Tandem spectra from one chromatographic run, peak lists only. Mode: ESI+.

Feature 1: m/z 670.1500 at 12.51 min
Mass	Abund (%)
91.0575	66.5
149.0449	26.2
167.0555	62.9
221.0845	17.1
225.0439	10.9
239.0958	64.2
281.0519	12.2
283.0305	11.2
285.0103	5.0
299.0619	100.0
344.9768	37.0
355.0700	11.7
359.0290	13.9
415.0380	58.5
460.9534	27.7
475.0024	13.4
478.9609	5.3
549.0251	4.4

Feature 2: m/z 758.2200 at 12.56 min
Mass	Abund (%)
91.0575	29.7
149.0449	12.9
167.0555	33.1
221.0847	6.6
225.0434	23.9
227.0226	5.3
239.0953	25.7
281.0497	11.2
283.0310	7.7
285.0098	11.7
299.0616	100.0
342.9992	4.3
344.9778	16.0
355.0702	13.9
359.0295	39.1
415.0365	12.8
429.0900	11.0
503.1061	5.2

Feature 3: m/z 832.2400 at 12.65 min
Mass	Abund (%)
91.0575	68.1
149.0451	17.6
167.0556	46.4
221.0849	19.9
225.0429	28.3
239.0953	51.7
268.9780	8.9
281.0501	10.1
283.0308	5.7
285.0097	43.9
297.0446	4.8
299.0615	98.5
303.0212	5.7
344.9775	19.6
355.0704	100.0
359.0286	28.0
373.0799	13.0
415.0388	9.9
418.9957	10.9
429.0909	8.1
447.3474	4.8
503.1081	4.4

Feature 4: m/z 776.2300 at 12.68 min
Mass	Abund (%)
91.0574	95.0
93.0365	4.4
107.0521	5.2
149.0453	12.6
167.0555	35.0
181.0718	5.4
186.1491	6.5
223.0641	32.4
225.0434	25.6
237.0804	15.5
239.0969	4.5
268.9780	11.6
281.0502	10.6
283.0312	4.8
285.0098	70.9
297.0812	4.4
299.0616	74.7
303.0197	11.4
341.0181	10.1
342.9972	6.5
344.9776	10.0
355.0706	92.6
359.0287	100.0
371.0644	50.8
371.1031	16.8
418.9959	12.0
429.0877	16.6
445.0819	41.7

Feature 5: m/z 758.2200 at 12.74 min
Mass	Abund (%)
91.0575	36.4
149.0452	13.4
167.0556	38.0
221.0850	6.5
225.0435	20.1
227.0217	4.0
239.0954	24.1
281.0501	10.7
283.0306	6.2
285.0099	12.2
299.0617	100.0
344.9767	16.1
355.0709	11.6
359.0291	38.5
415.0370	14.4
429.0895	12.7
503.1073	4.9

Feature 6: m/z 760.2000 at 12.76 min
Mass	Abund (%)
91.0575	65.0
114.0736	5.1
149.0450	8.7
154.1228	4.6
167.0557	23.6
186.1492	12.8
223.0642	33.5
225.0434	44.6
226.9520	4.6
227.0229	6.1
239.0949	7.8
268.9783	8.3
281.0508	10.7
283.0309	5.6
285.0097	66.5
297.0829	5.1
299.0617	93.5
300.0613	8.1
301.0593	12.4
303.0190	8.4
342.9983	5.1
355.0706	100.0
359.0291	48.9
361.0264	7.2
371.1022	23.4
373.0818	9.3
429.0898	21.1
447.3471	5.4

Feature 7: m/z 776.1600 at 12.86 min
Mass	Abund (%)
91.0575	34.4
107.0526	15.1
149.0451	7.3
163.0609	7.4
167.0560	16.3
181.0709	11.1
225.0446	5.5
237.0803	9.3
285.0092	14.1
299.0628	13.1
342.9967	6.6
355.0711	9.2
357.0141	15.7
359.0295	53.2
371.0652	100.0
418.9954	9.2
445.0843	98.6

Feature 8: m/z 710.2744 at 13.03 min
Mass	Abund (%)
91.0575	45.8
167.0557	10.9
223.0642	29.6
225.0428	9.9
283.0307	7.1
285.0105	43.1
285.0435	4.1
291.1255	10.3
299.0619	26.9
305.1421	100.0
342.9970	5.8
355.0707	63.7
359.0292	37.7
371.1013	17.6
373.0812	6.8
423.1328	7.6
429.0890	18.6

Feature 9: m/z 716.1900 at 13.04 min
Mass	Abund (%)
91.0575	24.3
107.0525	6.5
149.0452	8.6
163.0607	23.7
167.0556	20.8
181.0713	63.6
223.0643	7.2
225.0436	7.9
237.0797	100.0
239.0954	9.6
253.0735	11.5
285.0090	8.8
299.0628	12.4
359.0297	23.0
371.0655	14.6
418.9977	11.8
445.0846	15.5
667.1368	9.8

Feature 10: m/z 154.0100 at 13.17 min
Mass	Abund (%)
84.9600	100.0
89.0022	26.6
89.9510	15.6
89.9626	7.8
90.0010	58.0
90.0197	8.9
90.9479	10.5
98.0074	4.5
99.0061	20.9
99.9872	15.9
101.0111	44.1
102.0106	4.5
102.9704	25.7
112.0395	4.1
112.9669	91.9
112.9785	14.2
113.0169	19.1
113.9640	22.2
117.9598	7.4
117.9979	15.7
119.9574	9.4
120.9809	10.0
130.9775	35.4
130.9890	18.9
131.9745	10.0
137.9678	4.4
140.9511	4.3
141.9589	10.1

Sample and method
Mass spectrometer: Q Exactive
Sample: run type: blank
Title: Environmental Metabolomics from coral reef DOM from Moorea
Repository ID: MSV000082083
